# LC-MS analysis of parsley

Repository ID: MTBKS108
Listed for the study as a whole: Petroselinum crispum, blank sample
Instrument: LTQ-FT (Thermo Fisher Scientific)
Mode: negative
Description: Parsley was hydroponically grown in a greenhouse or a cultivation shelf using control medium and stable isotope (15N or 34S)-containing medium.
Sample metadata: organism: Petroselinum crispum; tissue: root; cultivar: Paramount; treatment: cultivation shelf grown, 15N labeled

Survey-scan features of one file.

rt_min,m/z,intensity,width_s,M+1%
28.63,295.103,4.2e4,17,9
28.63,356.083,1.9e4,47,10
28.63,475.167,1.6e4,22,22
28.63,339.093,1.6e4,17,17
28.63,640.095,1.5e4,17,21
28.63,625.139,1.4e4,17,25
28.63,369.195,1.2e4,13,14
28.63,423.127,1.2e4,20,13
28.68,635.204,2.2e4,22,22
28.68,749.273,1.5e4,15,29
28.68,935.197,1.1e4,12,30
28.72,455.177,2.7e4,17,19
28.72,765.267,1.9e4,12,28
28.76,471.172,3.8e4,15,18
28.76,373.044,2.2e4,15,8
28.80,775.143,3.8e4,20,24
28.80,489.125,1.4e4,12,26
28.96,381.153,4.1e4,13,16
29.00,675.248,3.1e4,13,25
29.05,609.204,3.5e4,13,24
29.05,361.114,3.1e4,15,16
29.05,593.172,2.0e4,15,23
29.09,645.225,1.3e4,15,25
29.09,749.272,1.1e4,13,26
29.13,433.135,3.8e4,15,18
29.13,295.103,3.5e4,17,-
29.13,381.050,3.2e4,15,13
29.13,725.227,2.2e4,15,30
29.13,339.093,1.5e4,15,17
29.13,640.094,1.3e4,12,17
29.13,601.212,1.2e4,15,24
29.21,353.145,1.7e4,15,14
29.25,469.156,2.8e4,17,18
29.25,496.131,1.1e4,15,31
29.29,369.194,1.4e4,12,23
29.38,351.129,1.4e4,17,21
29.42,513.092,3.9e4,22,19
29.54,477.138,1.8e4,12,22
29.58,409.171,2.4e4,17,19
29.58,541.085,1.4e4,20,17
29.62,469.156,3.1e4,15,15
29.66,513.182,6.5e4,12,20
29.70,494.115,2.7e4,17,-
29.74,863.246,5.2e4,12,36
29.74,565.141,2.2e4,17,26
29.74,561.159,1.8e4,17,25
29.74,467.096,1.6e4,17,-
29.87,309.119,1.5e4,34,14
29.87,541.214,1.2e4,14,29
29.91,499.216,1.6e4,17,28
29.98,727.193,3.0e4,24,34
30.02,219.101,4.8e4,12,16
30.06,425.130,1.1e4,17,17
30.14,494.115,3.8e4,14,-
30.14,711.235,2.9e4,14,33
30.14,565.141,2.4e4,14,24
30.14,561.159,1.8e4,12,24
30.14,467.096,1.4e4,14,27
30.14,495.112,1.2e4,14,20
30.18,513.092,3.4e4,14,15
30.22,279.108,2.6e4,31,12
30.30,433.099,4.1e4,20,18
30.38,395.192,1.5e4,26,16
30.43,563.125,5.1e4,17,24
30.43,517.156,1.8e4,17,23
30.54,513.182,3.3e4,17,18
30.54,511.076,1.7e4,21,21
30.54,459.127,1.2e4,12,-
30.62,823.308,5.2e4,12,31
30.62,643.188,1.6e4,12,29
30.66,359.098,1.9e4,16,15
30.74,475.145,6.8e4,14,22
30.78,517.156,1.8e4,14,27
30.82,433.099,3.8e4,16,20
30.82,563.125,2.8e4,11,-
30.93,823.308,6.4e4,11,33
30.93,459.127,1.5e4,18,20
30.93,873.288,1.4e4,13,46
30.96,392.083,1.6e4,18,-
30.96,511.076,1.6e4,13,-
31.00,757.277,2.2e4,14,31
31.00,839.340,1.6e4,11,37
31.04,643.188,1.9e4,12,27
31.04,427.182,1.2e4,14,-
31.08,359.098,2.7e4,14,17
31.08,437.130,1.1e4,10,22
31.12,353.114,1.8e4,14,15
31.16,531.135,2.3e4,14,19
31.20,439.145,1.1e4,14,19
31.24,533.151,5.9e4,14,19
31.24,447.114,4.0e4,14,19
31.41,537.146,1.9e4,15,22
31.45,531.135,2.1e4,13,-
31.45,437.130,1.8e4,17,17
31.49,549.146,2.1e4,15,22
31.49,409.120,1.7e4,15,-
31.53,446.138,1.4e4,15,-
31.53,534.154,1.1e4,15,-
31.61,519.135,2.4e4,17,21
31.61,971.273,1.5e4,17,39
